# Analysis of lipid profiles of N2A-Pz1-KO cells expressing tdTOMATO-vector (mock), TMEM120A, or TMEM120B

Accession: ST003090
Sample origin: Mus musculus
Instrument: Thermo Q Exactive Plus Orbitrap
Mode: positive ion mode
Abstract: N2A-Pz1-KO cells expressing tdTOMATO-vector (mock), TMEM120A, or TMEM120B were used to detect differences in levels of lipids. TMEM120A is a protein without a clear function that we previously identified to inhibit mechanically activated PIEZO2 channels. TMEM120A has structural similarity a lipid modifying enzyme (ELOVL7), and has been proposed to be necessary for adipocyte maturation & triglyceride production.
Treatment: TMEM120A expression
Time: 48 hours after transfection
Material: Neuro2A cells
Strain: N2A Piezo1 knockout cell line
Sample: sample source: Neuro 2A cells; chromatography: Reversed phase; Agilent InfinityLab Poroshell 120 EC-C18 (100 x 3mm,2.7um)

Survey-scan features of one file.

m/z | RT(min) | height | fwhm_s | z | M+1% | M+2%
694.638 | 17.30 | 1.5e5 | 8 | - | - | -
866.816 | 17.31 | 4.0e5 | 13 | 1 | 58 | -
941.855 | 17.31 | 3.0e5 | 16 | 1 | 31 | -
967.871 | 17.31 | 1.4e5 | 15 | - | - | -
660.576 | 17.31 | 1.4e5 | 10 | 1 | 30 | -
937.839 | 17.32 | 2.8e5 | 13 | - | - | -
566.558 | 17.33 | 2.7e5 | 13 | 1 | 23 | -
840.823 | 17.33 | 1.5e5 | 13 | - | - | -
887.824 | 17.34 | 3.6e5 | 17 | - | - | -
551.503 | 17.34 | 2.4e5 | 13 | 1 | 50 | -
795.770 | 17.34 | 1.9e5 | 12 | - | - | -
523.471 | 17.34 | 9.1e4 | 11 | - | - | -
816.748 | 17.35 | 7.6e5 | 11 | - | - | -
892.831 | 17.35 | 5.9e5 | 13 | 1 | 62 | -
539.530 | 17.35 | 1.8e5 | 12 | - | - | -
565.555 | 17.36 | 6.0e5 | 14 | - | - | -
936.836 | 17.36 | 3.9e5 | 13 | - | - | -
509.492 | 17.36 | 3.7e5 | 13 | 1 | 36 | -
966.867 | 17.36 | 1.8e5 | 18 | - | - | -
865.839 | 17.37 | 7.5e5 | 11 | 1 | 25 | -
794.767 | 17.37 | 5.7e5 | 12 | - | - | -
591.570 | 17.38 | 3.2e5 | 13 | - | - | -
896.890 | 17.38 | 2.6e5 | 13 | - | - | -
564.542 | 17.39 | 5.9e5 | 13 | 1 | 16 | -
886.821 | 17.39 | 5.8e5 | 18 | - | - | -
956.862 | 17.40 | 3.4e5 | 16 | - | - | -
577.518 | 17.40 | 1.9e5 | 15 | 1 | 42 | -
869.782 | 17.41 | 2.0e5 | 13 | - | - | -
918.847 | 17.43 | 4.3e5 | 13 | 1 | 70 | -
891.856 | 17.43 | 3.3e5 | 12 | - | - | -
923.908 | 17.43 | 8.8e4 | 12 | - | - | -
932.898 | 17.44 | 6.8e5 | 12 | 1 | 75 | -
1010.894 | 17.44 | 1.5e5 | 20 | 1 | 76 | -
912.836 | 17.45 | 7.6e5 | 12 | 1 | 65 | -
647.573 | 17.45 | 5.4e5 | 17 | 1 | 51 | 10
845.794 | 17.45 | 3.8e5 | 9 | 1 | 50 | -
595.940 | 17.45 | 1.1e5 | 20 | - | - | -
922.905 | 17.46 | 3.6e5 | 12 | - | - | -
589.554 | 17.46 | 2.3e5 | 11 | 1 | 48 | 19
536.957 | 17.46 | 1.7e5 | 420 | - | - | -
